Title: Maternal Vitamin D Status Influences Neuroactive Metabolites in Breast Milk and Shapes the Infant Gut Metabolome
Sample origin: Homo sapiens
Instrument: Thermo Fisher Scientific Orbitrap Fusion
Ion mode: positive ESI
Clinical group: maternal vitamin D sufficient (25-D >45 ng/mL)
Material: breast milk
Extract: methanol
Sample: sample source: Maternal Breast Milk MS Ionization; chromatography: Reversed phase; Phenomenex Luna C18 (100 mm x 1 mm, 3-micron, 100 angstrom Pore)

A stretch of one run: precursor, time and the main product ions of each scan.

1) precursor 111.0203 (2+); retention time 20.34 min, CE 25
mz | Relative
--- | ---
202.078 | 9
173.546 | 12
156.991 | 10
154.990 | 21
133.975 | 22
131.974 | 44
116.972 | 13
115.964 | 44
113.964 | 59
111.020 | 30
108.517 | 49
106.015 | 28
100.011 | 15
99.512 | 34
98.512 | 88
97.009 | 100
96.009 | 35
90.948 | 8
88.503 | 11
88.004 | 8
87.004 | 85
69.045 | 25

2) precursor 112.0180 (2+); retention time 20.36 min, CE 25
mz | Relative
--- | ---
202.078 | 19
150.938 | 8
150.931 | 9
140.976 | 7
135.970 | 8
133.975 | 21
129.150 | 7
118.967 | 13
117.959 | 34
116.972 | 18
116.962 | 10
115.964 | 56
100.510 | 36
99.512 | 38
98.007 | 17
97.010 | 34
91.504 | 8
89.002 | 78
88.506 | 11
88.503 | 36
88.004 | 100
85.004 | 7

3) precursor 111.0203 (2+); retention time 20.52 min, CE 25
mz | Relative
--- | ---
202.078 | 11
156.991 | 14
154.990 | 27
138.980 | 7
133.975 | 27
131.974 | 54
131.534 | 9
116.972 | 17
115.964 | 49
113.964 | 73
111.020 | 32
108.517 | 66
106.015 | 26
100.011 | 19
99.512 | 32
98.512 | 100
97.009 | 89
96.009 | 38
90.948 | 8
88.004 | 12
87.004 | 85
69.045 | 34

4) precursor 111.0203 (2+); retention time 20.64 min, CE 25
mz | Relative
--- | ---
202.078 | 8
138.980 | 6
133.975 | 20
131.974 | 24
116.972 | 15
115.964 | 41
113.964 | 63
99.512 | 36
98.512 | 31
97.010 | 30
96.009 | 4
90.948 | 8
90.507 | 6
89.507 | 6
88.506 | 4
88.503 | 13
88.004 | 100
87.004 | 86
78.999 | 5
77.999 | 30
72.937 | 7
69.045 | 21

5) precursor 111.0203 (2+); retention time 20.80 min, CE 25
mz | Relative
--- | ---
202.078 | 9
173.548 | 6
133.975 | 24
131.974 | 26
116.972 | 8
115.964 | 42
113.964 | 66
111.020 | 5
108.518 | 5
100.011 | 5
99.512 | 40
98.512 | 24
97.009 | 19
96.009 | 8
90.948 | 9
89.507 | 9
88.503 | 11
88.004 | 100
87.004 | 92
79.498 | 6
77.999 | 28
69.045 | 29

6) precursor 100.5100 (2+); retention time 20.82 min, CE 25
mz | Relative
--- | ---
150.932 | 2
144.067 | 1
119.845 | 1
98.161 | 1
83.086 | 7
82.825 | 1
80.854 | 1
73.906 | 1
72.081 | 1
71.291 | 1
66.401 | 1
60.044 | 100
59.060 | 1
59.049 | 3
55.054 | 8

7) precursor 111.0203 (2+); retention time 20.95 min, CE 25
mz | Relative
--- | ---
202.078 | 9
138.980 | 6
133.975 | 22
131.974 | 22
116.972 | 11
116.962 | 5
115.964 | 45
113.964 | 68
111.020 | 6
99.512 | 50
98.512 | 25
97.009 | 29
96.009 | 7
90.948 | 6
89.507 | 9
88.506 | 6
88.503 | 13
88.004 | 100
87.506 | 7
87.004 | 94
77.999 | 32
69.045 | 18

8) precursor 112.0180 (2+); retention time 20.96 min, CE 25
mz | Relative
--- | ---
202.078 | 17
173.545 | 8
166.870 | 6
150.937 | 6
150.931 | 10
138.980 | 6
135.970 | 11
133.974 | 17
118.968 | 14
117.959 | 30
116.972 | 11
116.962 | 10
115.964 | 49
100.510 | 38
99.512 | 47
98.007 | 13
97.010 | 34
90.507 | 8
89.002 | 82
88.503 | 39
88.004 | 100
75.237 | 6

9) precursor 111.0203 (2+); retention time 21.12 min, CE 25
mz | Relative
--- | ---
202.078 | 12
156.991 | 19
154.990 | 13
138.980 | 9
133.975 | 36
131.974 | 55
116.972 | 15
115.964 | 49
113.964 | 65
111.020 | 40
108.518 | 75
106.015 | 31
100.011 | 18
99.512 | 42
99.014 | 11
98.512 | 87
97.009 | 100
96.009 | 43
88.503 | 14
88.004 | 10
87.004 | 78
69.045 | 40

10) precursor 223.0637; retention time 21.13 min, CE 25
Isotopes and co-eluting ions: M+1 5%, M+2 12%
mz | Relative
--- | ---
223.064 | 27
202.078 | 22
200.972 | 100
178.991 | 31
177.956 | 54
174.993 | 17
159.969 | 24
156.982 | 26
155.975 | 96
154.990 | 8
149.023 | 13
141.959 | 10
140.962 | 8
132.959 | 28
131.974 | 11
114.948 | 8
113.964 | 36
99.006 | 6
85.904 | 8
67.887 | 7

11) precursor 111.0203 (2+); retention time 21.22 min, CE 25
mz | Relative
--- | ---
202.078 | 13
173.548 | 10
156.991 | 14
154.990 | 20
133.974 | 33
131.974 | 45
116.972 | 10
115.964 | 48
113.964 | 57
111.020 | 33
108.518 | 73
106.015 | 30
100.011 | 15
99.512 | 32
98.512 | 87
97.508 | 7
97.010 | 100
96.009 | 28
90.948 | 8
88.503 | 15
87.004 | 68
69.045 | 29

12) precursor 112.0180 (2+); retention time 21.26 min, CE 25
mz | Relative
--- | ---
202.078 | 15
201.069 | 7
173.549 | 6
150.955 | 6
135.970 | 17
133.975 | 21
118.967 | 8
117.959 | 25
116.972 | 13
116.962 | 9
115.964 | 40
105.202 | 6
100.510 | 21
99.512 | 28
98.007 | 20
97.010 | 29
89.002 | 71
88.506 | 10
88.503 | 23
88.004 | 100
79.498 | 6
55.054 | 6

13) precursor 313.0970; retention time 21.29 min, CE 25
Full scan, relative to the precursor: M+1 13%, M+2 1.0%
mz | Relative
--- | ---
294.215 | 22
291.110 | 12
290.107 | 53
288.993 | 12
202.078 | 35
176.985 | 11
159.969 | 20
149.023 | 69
118.967 | 12
91.054 | 100
67.016 | 10
59.042 | 11

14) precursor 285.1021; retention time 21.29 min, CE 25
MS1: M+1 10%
mz | Relative
--- | ---
278.132 | 35
267.720 | 32
204.190 | 32
202.078 | 100
167.999 | 30
137.159 | 33
65.035 | 27
56.057 | 32

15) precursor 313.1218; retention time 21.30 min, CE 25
mz | Relative
--- | ---
313.122 | 20
294.215 | 31
291.109 | 11
290.106 | 46
202.078 | 29
188.013 | 14
159.970 | 11
149.023 | 45
138.178 | 10
129.964 | 10
118.967 | 20
91.054 | 100

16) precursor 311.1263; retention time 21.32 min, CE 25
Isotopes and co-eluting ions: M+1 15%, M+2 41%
mz | Relative
--- | ---
294.215 | 7
293.211 | 100
289.114 | 8
288.111 | 46
270.100 | 21
265.095 | 6
237.112 | 9
229.073 | 8
209.118 | 9
202.078 | 15
191.021 | 5
189.006 | 11
177.006 | 14
174.990 | 26
173.011 | 17
171.991 | 8
158.995 | 16
140.000 | 13
131.000 | 6
128.000 | 6
118.926 | 5
116.972 | 23

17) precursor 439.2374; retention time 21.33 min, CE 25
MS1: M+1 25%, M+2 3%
mz | Relative
--- | ---
379.982 | 31
377.041 | 55
359.032 | 47
227.070 | 33
226.064 | 80
220.915 | 34
202.078 | 100
188.013 | 53
187.887 | 32
170.964 | 30
161.876 | 35
157.906 | 32
157.181 | 31
150.952 | 32
150.940 | 36
150.933 | 56
103.849 | 30
88.878 | 28
69.045 | 46

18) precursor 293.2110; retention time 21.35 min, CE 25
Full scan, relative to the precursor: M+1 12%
mz | Relative
--- | ---
293.211 | 100
220.151 | 3
202.078 | 10
101.060 | 7
84.064 | 3

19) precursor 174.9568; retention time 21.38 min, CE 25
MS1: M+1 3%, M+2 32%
mz | Relative
--- | ---
146.081 | 93
133.071 | 61
86.096 | 100
73.875 | 55

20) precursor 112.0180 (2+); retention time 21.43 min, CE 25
mz | Relative
--- | ---
202.078 | 26
173.544 | 14
158.986 | 17
156.991 | 15
135.970 | 18
133.974 | 36
118.967 | 15
117.959 | 30
116.972 | 21
116.962 | 12
115.964 | 66
112.018 | 22
109.515 | 55
108.518 | 100
107.012 | 12
106.015 | 34
100.510 | 35
100.011 | 21
99.512 | 40
98.007 | 67
97.009 | 97
88.503 | 28

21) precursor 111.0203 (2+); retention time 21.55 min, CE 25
mz | Relative
--- | ---
202.078 | 12
156.990 | 8
154.990 | 12
133.975 | 26
131.974 | 38
131.533 | 9
116.972 | 14
115.964 | 46
113.964 | 52
111.020 | 41
109.019 | 8
108.517 | 73
106.015 | 23
100.011 | 12
99.512 | 44
98.512 | 70
97.009 | 100
96.009 | 36
88.503 | 17
88.004 | 15
87.004 | 58
69.045 | 45

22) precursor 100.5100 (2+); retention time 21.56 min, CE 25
mz | Relative
--- | ---
201.069 | 1
173.548 | 1
150.940 | 1
150.933 | 2
140.441 | 1
106.322 | 1
83.472 | 1
83.086 | 5
72.081 | 1
60.044 | 100
59.061 | 2
59.049 | 2
55.054 | 6

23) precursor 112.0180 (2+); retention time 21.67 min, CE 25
mz | Relative
--- | ---
202.078 | 20
173.549 | 9
173.542 | 7
138.980 | 9
135.970 | 18
133.975 | 22
117.960 | 38
116.972 | 14
116.962 | 18
115.964 | 57
100.510 | 34
100.011 | 10
99.512 | 54
98.007 | 23
97.009 | 29
95.885 | 7
92.038 | 7
90.507 | 15
89.002 | 86
88.503 | 33
88.004 | 100
80.453 | 7

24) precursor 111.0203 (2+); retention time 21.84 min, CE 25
mz | Relative
--- | ---
202.078 | 10
150.933 | 7
133.975 | 21
131.974 | 23
116.972 | 9
115.964 | 48
113.964 | 53
111.020 | 8
100.011 | 8
99.512 | 50
98.512 | 30
97.009 | 35
90.948 | 6
90.507 | 7
89.507 | 6
88.503 | 20
88.004 | 100
87.004 | 72
79.498 | 5
78.999 | 10
77.999 | 20
69.045 | 29

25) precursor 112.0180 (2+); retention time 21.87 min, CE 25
mz | Relative
--- | ---
202.078 | 15
150.953 | 7
142.790 | 6
135.970 | 12
133.975 | 21
118.967 | 7
117.959 | 23
116.972 | 13
116.967 | 6
116.962 | 9
115.964 | 46
100.510 | 23
100.011 | 10
99.512 | 36
98.007 | 30
97.010 | 26
90.507 | 6
89.002 | 64
88.506 | 9
88.503 | 23
88.004 | 100
78.999 | 6

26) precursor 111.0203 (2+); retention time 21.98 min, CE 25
mz | Relative
--- | ---
202.078 | 10
133.975 | 15
131.974 | 17
116.972 | 11
115.964 | 41
113.964 | 43
100.011 | 6
99.512 | 37
98.962 | 5
98.512 | 22
97.009 | 26
90.507 | 6
89.528 | 4
89.507 | 12
88.506 | 5
88.503 | 16
88.004 | 100
87.506 | 7
87.004 | 69
78.999 | 8
77.999 | 20
69.045 | 21

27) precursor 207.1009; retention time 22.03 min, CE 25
mz | Relative
--- | ---
202.078 | 9
184.001 | 28
173.098 | 3
165.990 | 3
165.982 | 4
165.114 | 11
156.991 | 28
139.988 | 4
138.980 | 5
133.975 | 36
125.986 | 4
116.972 | 15
116.961 | 3
116.842 | 3
116.053 | 3
115.964 | 100
102.970 | 4
92.910 | 3
84.960 | 6

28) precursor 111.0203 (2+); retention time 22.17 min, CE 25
mz | Relative
--- | ---
202.078 | 13
173.546 | 22
156.991 | 11
154.990 | 17
133.975 | 29
131.974 | 43
131.533 | 14
116.972 | 18
115.964 | 55
113.964 | 48
111.020 | 47
108.518 | 73
106.015 | 31
100.011 | 13
99.512 | 44
98.512 | 74
97.009 | 100
96.009 | 36
88.503 | 20
88.004 | 10
87.004 | 52
69.045 | 45

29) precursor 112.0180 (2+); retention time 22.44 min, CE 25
mz | Relative
--- | ---
202.078 | 22
173.543 | 28
156.990 | 16
135.970 | 20
134.972 | 12
133.974 | 25
118.967 | 13
117.959 | 36
116.972 | 14
115.964 | 49
112.018 | 14
109.515 | 39
108.517 | 88
107.013 | 11
106.015 | 17
100.510 | 15
100.011 | 26
99.512 | 57
98.007 | 69
97.009 | 100
88.503 | 40
88.004 | 20

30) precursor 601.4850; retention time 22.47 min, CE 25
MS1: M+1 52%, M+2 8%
mz | Relative
--- | ---
601.488 | 62
485.544 | 8
457.155 | 8
341.306 | 21
283.084 | 11
281.106 | 18
247.011 | 10
230.003 | 9
229.002 | 100
214.986 | 39
213.007 | 34
202.078 | 25
197.012 | 13
186.010 | 7
150.965 | 9
150.934 | 9
83.888 | 9
80.900 | 7

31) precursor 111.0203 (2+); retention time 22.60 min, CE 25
mz | Relative
--- | ---
202.078 | 9
173.548 | 5
150.933 | 4
133.975 | 15
131.974 | 17
116.972 | 9
116.962 | 5
115.964 | 36
113.964 | 40
108.518 | 4
99.512 | 39
98.512 | 14
97.009 | 24
96.009 | 5
90.507 | 4
89.507 | 10
88.506 | 6
88.503 | 14
88.004 | 100
87.004 | 60
77.999 | 15
69.045 | 25

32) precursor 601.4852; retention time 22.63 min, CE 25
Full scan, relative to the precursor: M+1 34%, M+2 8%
mz | Relative
--- | ---
601.487 | 100
341.306 | 25
299.080 | 8
297.100 | 9
283.085 | 11
282.107 | 9
281.105 | 22
267.090 | 20
237.240 | 8
229.001 | 85
223.255 | 9
214.986 | 24
213.007 | 30
202.078 | 25
197.012 | 13
153.822 | 8
150.938 | 10
150.928 | 10
150.917 | 9
100.087 | 7
91.927 | 7
90.974 | 9

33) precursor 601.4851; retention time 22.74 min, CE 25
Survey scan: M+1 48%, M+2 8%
mz | Relative
--- | ---
601.488 | 26
504.359 | 12
461.483 | 9
403.835 | 8
341.305 | 39
297.101 | 17
287.054 | 9
283.086 | 11
281.105 | 28
267.090 | 19
252.018 | 18
247.012 | 19
238.001 | 11
236.023 | 11
230.001 | 9
229.001 | 100
214.986 | 26
213.007 | 30
202.078 | 31
197.012 | 14
181.215 | 10

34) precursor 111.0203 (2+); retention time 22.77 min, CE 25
mz | Relative
--- | ---
202.078 | 9
133.975 | 24
131.974 | 20
116.972 | 16
116.962 | 5
115.964 | 44
113.964 | 44
111.020 | 5
100.011 | 6
99.512 | 41
98.512 | 22
97.013 | 6
97.009 | 29
90.948 | 5
89.507 | 8
88.506 | 6
88.503 | 24
88.004 | 100
87.004 | 58
78.999 | 6
77.999 | 17
69.045 | 27

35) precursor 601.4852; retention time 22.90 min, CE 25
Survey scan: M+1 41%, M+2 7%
mz | Relative
--- | ---
586.026 | 7
377.715 | 7
351.186 | 7
341.305 | 21
299.080 | 11
283.085 | 13
282.106 | 8
281.106 | 23
267.090 | 18
247.012 | 12
243.156 | 6
240.897 | 8
230.001 | 14
229.002 | 100
214.986 | 34
213.006 | 31
210.990 | 9
202.078 | 22
198.991 | 11
197.012 | 18
104.005 | 6
78.096 | 6

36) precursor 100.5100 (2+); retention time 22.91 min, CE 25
mz | Relative
--- | ---
83.086 | 6
60.044 | 100
59.061 | 2
59.049 | 1
55.054 | 6

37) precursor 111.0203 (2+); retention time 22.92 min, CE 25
mz | Relative
--- | ---
202.078 | 9
173.545 | 6
133.974 | 17
131.974 | 17
116.972 | 12
116.962 | 5
115.964 | 46
113.964 | 42
111.020 | 10
100.011 | 4
99.512 | 54
98.512 | 21
97.009 | 31
90.507 | 6
89.507 | 10
88.506 | 4
88.503 | 15
88.004 | 100
87.506 | 4
87.004 | 56
77.999 | 16
69.045 | 28

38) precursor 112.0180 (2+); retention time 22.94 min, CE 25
mz | Relative
--- | ---
202.078 | 20
173.545 | 12
135.970 | 15
133.975 | 19
118.967 | 9
117.959 | 41
116.972 | 11
116.962 | 13
115.964 | 56
104.208 | 7
100.510 | 21
99.512 | 43
98.007 | 18
97.009 | 40
90.507 | 8
89.002 | 87
88.503 | 46
88.004 | 100
82.997 | 8
79.498 | 12
78.834 | 8
53.704 | 8

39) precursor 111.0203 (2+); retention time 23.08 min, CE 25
mz | Relative
--- | ---
202.078 | 12
173.548 | 8
173.540 | 7
133.975 | 24
131.974 | 19
116.972 | 14
115.964 | 46
113.964 | 40
111.020 | 7
100.011 | 7
99.512 | 42
98.512 | 16
97.010 | 27
90.948 | 5
90.507 | 7
89.507 | 8
88.503 | 19
88.004 | 100
87.004 | 72
77.999 | 20
72.937 | 5
69.045 | 39

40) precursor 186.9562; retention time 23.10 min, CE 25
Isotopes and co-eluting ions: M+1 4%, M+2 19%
mz | Relative
--- | ---
172.220 | 59
163.941 | 87
140.144 | 58
135.945 | 77
130.159 | 96
122.965 | 61
119.975 | 100
118.967 | 56
114.972 | 66
100.075 | 61
90.948 | 53
76.038 | 54

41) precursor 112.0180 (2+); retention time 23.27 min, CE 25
mz | Relative
--- | ---
202.078 | 20
173.544 | 10
135.970 | 20
133.975 | 16
132.076 | 8
118.967 | 8
117.959 | 28
116.972 | 21
116.962 | 8
115.964 | 51
100.510 | 32
100.011 | 15
99.512 | 37
98.007 | 19
97.010 | 31
89.002 | 72
88.506 | 8
88.503 | 35
88.004 | 100
79.498 | 12
78.999 | 9
69.045 | 7

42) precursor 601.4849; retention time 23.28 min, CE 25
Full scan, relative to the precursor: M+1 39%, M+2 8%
mz | Relative
--- | ---
590.931 | 6
461.858 | 6
341.305 | 18
301.954 | 5
297.100 | 9
283.085 | 6
281.106 | 21
267.090 | 14
247.012 | 9
232.996 | 7
230.981 | 7
230.001 | 8
229.002 | 100
214.986 | 29
213.007 | 23
202.078 | 17
198.992 | 6
197.012 | 9
195.976 | 5

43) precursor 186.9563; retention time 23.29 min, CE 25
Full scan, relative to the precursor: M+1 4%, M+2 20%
mz | Relative
--- | ---
163.941 | 53
130.159 | 100
119.975 | 74
100.075 | 47

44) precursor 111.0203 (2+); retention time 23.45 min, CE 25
mz | Relative
--- | ---
202.078 | 12
173.548 | 9
173.541 | 8
133.974 | 20
131.974 | 24
116.972 | 19
116.962 | 8
115.964 | 57
113.964 | 57
108.959 | 6
108.517 | 7
100.011 | 8
99.512 | 60
98.512 | 23
97.010 | 39
90.507 | 9
89.507 | 8
88.503 | 24
88.004 | 100
87.004 | 85
77.999 | 26
69.045 | 44

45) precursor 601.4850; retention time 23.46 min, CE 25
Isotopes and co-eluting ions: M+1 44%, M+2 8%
mz | Relative
--- | ---
601.486 | 100
484.267 | 2
341.304 | 3
299.080 | 4
297.100 | 6
283.084 | 4
281.105 | 6
267.090 | 6
252.017 | 7
251.909 | 3
248.991 | 3
247.012 | 8
232.996 | 4
230.001 | 3
229.001 | 32
226.824 | 2
214.986 | 10
213.006 | 8
202.078 | 7
197.071 | 2
197.012 | 6
161.960 | 2

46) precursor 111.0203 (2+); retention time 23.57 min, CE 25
mz | Relative
--- | ---
202.078 | 12
156.991 | 12
154.990 | 12
133.975 | 26
131.974 | 25
131.534 | 8
120.025 | 7
116.972 | 14
115.964 | 51
113.964 | 39
111.020 | 38
108.518 | 72
106.015 | 25
100.011 | 8
99.512 | 40
98.512 | 49
97.009 | 100
96.009 | 25
88.503 | 14
88.004 | 7
87.004 | 43
69.045 | 48

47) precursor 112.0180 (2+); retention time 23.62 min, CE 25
mz | Relative
--- | ---
202.078 | 17
195.292 | 7
173.544 | 7
150.943 | 6
150.921 | 6
135.970 | 12
133.975 | 19
118.967 | 10
117.959 | 29
116.972 | 14
115.964 | 56
100.510 | 35
100.011 | 23
99.512 | 37
98.007 | 21
97.009 | 19
89.504 | 7
89.002 | 69
88.503 | 36
88.004 | 100
68.939 | 6
58.703 | 6

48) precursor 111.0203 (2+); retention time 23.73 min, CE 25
mz | Relative
--- | ---
202.078 | 11
173.543 | 10
138.980 | 7
133.975 | 20
131.974 | 21
116.972 | 12
116.962 | 5
115.964 | 46
113.964 | 44
108.518 | 7
100.011 | 7
99.512 | 46
98.512 | 21
97.009 | 34
90.948 | 5
88.506 | 6
88.503 | 22
88.004 | 100
87.004 | 68
78.999 | 6
77.999 | 23
69.045 | 41

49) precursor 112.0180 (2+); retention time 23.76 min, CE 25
mz | Relative
--- | ---
202.078 | 14
150.951 | 7
150.939 | 7
150.932 | 6
135.970 | 13
133.975 | 16
118.967 | 6
117.959 | 22
116.972 | 8
116.962 | 13
115.964 | 40
112.018 | 6
100.510 | 30
100.011 | 9
99.512 | 29
98.007 | 10
97.010 | 19
89.002 | 57
88.506 | 8
88.503 | 30
88.004 | 100
78.999 | 8

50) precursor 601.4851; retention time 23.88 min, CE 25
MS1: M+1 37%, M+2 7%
mz | Relative
--- | ---
341.305 | 19
315.146 | 8
299.080 | 11
297.100 | 14
283.085 | 18
281.106 | 20
267.090 | 19
255.129 | 8
252.017 | 18
248.992 | 8
247.012 | 34
238.001 | 11
232.996 | 20
230.001 | 12
229.002 | 100
225.279 | 7
214.986 | 28
213.007 | 37
202.078 | 23
198.991 | 9
197.012 | 19
143.818 | 7

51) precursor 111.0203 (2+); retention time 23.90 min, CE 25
mz | Relative
--- | ---
202.078 | 16
173.544 | 10
156.990 | 16
154.990 | 21
138.980 | 8
133.975 | 33
131.974 | 29
131.533 | 9
116.972 | 16
115.964 | 58
113.964 | 45
111.020 | 44
108.518 | 72
106.015 | 25
100.011 | 19
99.512 | 32
98.512 | 60
97.009 | 100
96.009 | 27
88.503 | 22
87.004 | 32
69.045 | 63

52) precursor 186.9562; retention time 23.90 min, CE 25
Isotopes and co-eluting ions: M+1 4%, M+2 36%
mz | Relative
--- | ---
169.047 | 66
130.159 | 100
122.964 | 81
119.975 | 71
118.942 | 58
100.076 | 65
97.005 | 59
95.085 | 67
55.935 | 64

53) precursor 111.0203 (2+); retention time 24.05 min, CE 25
mz | Relative
--- | ---
202.078 | 10
173.549 | 11
173.541 | 8
133.975 | 19
131.974 | 16
116.972 | 11
115.964 | 50
113.964 | 42
111.020 | 8
100.011 | 5
99.512 | 35
98.512 | 16
97.010 | 21
90.507 | 5
89.507 | 6
88.503 | 18
88.004 | 100
87.004 | 54
79.498 | 6
78.999 | 7
77.999 | 26
69.045 | 41

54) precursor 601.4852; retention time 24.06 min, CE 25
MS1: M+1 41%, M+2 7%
mz | Relative
--- | ---
601.485 | 8
553.089 | 6
449.294 | 5
353.124 | 5
341.304 | 9
299.081 | 6
297.099 | 8
283.085 | 15
281.106 | 18
268.087 | 5
267.090 | 16
247.012 | 11
232.996 | 8
230.002 | 10
229.002 | 100
214.986 | 37
214.008 | 6
213.006 | 28
202.078 | 16
198.991 | 12
197.012 | 15
150.964 | 5

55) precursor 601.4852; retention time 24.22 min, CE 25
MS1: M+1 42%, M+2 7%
mz | Relative
--- | ---
601.485 | 100
435.276 | 3
341.305 | 7
299.080 | 7
297.100 | 5
283.085 | 10
281.106 | 15
267.090 | 12
247.012 | 8
232.997 | 4
230.981 | 5
230.002 | 7
229.001 | 81
214.986 | 34
213.007 | 25
210.990 | 4
202.078 | 7
198.991 | 10
197.012 | 18
150.950 | 3
150.939 | 4
150.930 | 4

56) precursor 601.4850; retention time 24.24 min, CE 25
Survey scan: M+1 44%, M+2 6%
mz | Relative
--- | ---
601.486 | 100
297.100 | 8
283.085 | 10
282.106 | 5
281.106 | 13
267.090 | 9
247.012 | 10
237.148 | 4
232.996 | 5
230.998 | 5
230.002 | 13
229.002 | 70
215.985 | 6
214.986 | 22
214.007 | 6
213.006 | 27
202.078 | 11
199.990 | 4
198.991 | 12
197.012 | 14
186.189 | 5
89.060 | 4

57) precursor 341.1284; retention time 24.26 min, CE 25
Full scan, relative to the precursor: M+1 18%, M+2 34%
mz | Relative
--- | ---
318.137 | 100
301.141 | 88
295.121 | 32
277.111 | 25
202.078 | 70
191.001 | 30
188.820 | 21
176.985 | 30
170.822 | 20
117.144 | 19
80.027 | 19

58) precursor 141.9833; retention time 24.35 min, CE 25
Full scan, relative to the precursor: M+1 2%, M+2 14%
mz | Relative
--- | ---
141.983 | 35
118.967 | 100
101.060 | 59
100.112 | 32
100.075 | 26
55.054 | 35

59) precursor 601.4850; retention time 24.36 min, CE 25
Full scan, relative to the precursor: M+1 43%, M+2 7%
mz | Relative
--- | ---
601.486 | 100
523.014 | 4
299.079 | 6
297.101 | 7
283.085 | 7
281.105 | 16
267.089 | 9
247.012 | 6
232.995 | 5
230.999 | 7
230.001 | 18
229.001 | 70
215.986 | 6
214.986 | 20
214.007 | 6
213.006 | 23
210.991 | 5
202.078 | 10
198.990 | 6
197.012 | 13
154.024 | 4
150.934 | 5

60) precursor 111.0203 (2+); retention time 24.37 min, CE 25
mz | Relative
--- | ---
202.078 | 14
173.547 | 10
156.990 | 11
154.990 | 20
139.988 | 14
133.975 | 24
131.974 | 31
116.972 | 16
115.964 | 47
113.964 | 43
111.020 | 43
108.518 | 85
106.015 | 23
100.011 | 22
99.512 | 42
98.512 | 51
97.009 | 100
96.009 | 24
88.503 | 30
88.004 | 11
87.004 | 44
69.045 | 63

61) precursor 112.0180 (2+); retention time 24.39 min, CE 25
mz | Relative
--- | ---
202.078 | 24
173.544 | 15
158.986 | 18
156.990 | 11
135.970 | 17
134.972 | 11
133.974 | 24
117.959 | 27
116.972 | 23
115.964 | 41
112.018 | 36
109.515 | 64
108.518 | 88
107.013 | 21
106.015 | 20
100.510 | 27
100.011 | 42
99.512 | 47
98.007 | 51
97.009 | 100
89.002 | 10
88.503 | 39

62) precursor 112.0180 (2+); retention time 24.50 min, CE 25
mz | Relative
--- | ---
209.486 | 11
202.078 | 30
173.551 | 14
173.543 | 22
158.986 | 15
156.991 | 18
135.970 | 22
133.974 | 30
118.967 | 12
117.959 | 40
116.972 | 19
115.964 | 54
112.018 | 35
109.515 | 40
108.518 | 77
106.015 | 29
100.510 | 26
100.011 | 39
99.512 | 35
98.007 | 61
97.010 | 100
88.503 | 51

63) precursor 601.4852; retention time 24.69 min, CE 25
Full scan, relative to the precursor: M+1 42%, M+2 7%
mz | Relative
--- | ---
601.486 | 100
577.494 | 2
341.305 | 3
338.893 | 2
306.100 | 2
299.080 | 2
297.101 | 3
283.084 | 6
281.106 | 8
267.090 | 6
252.017 | 8
247.012 | 11
238.002 | 2
232.996 | 6
230.001 | 3
229.001 | 33
214.986 | 10
213.007 | 10
202.078 | 4
198.991 | 3
197.012 | 8
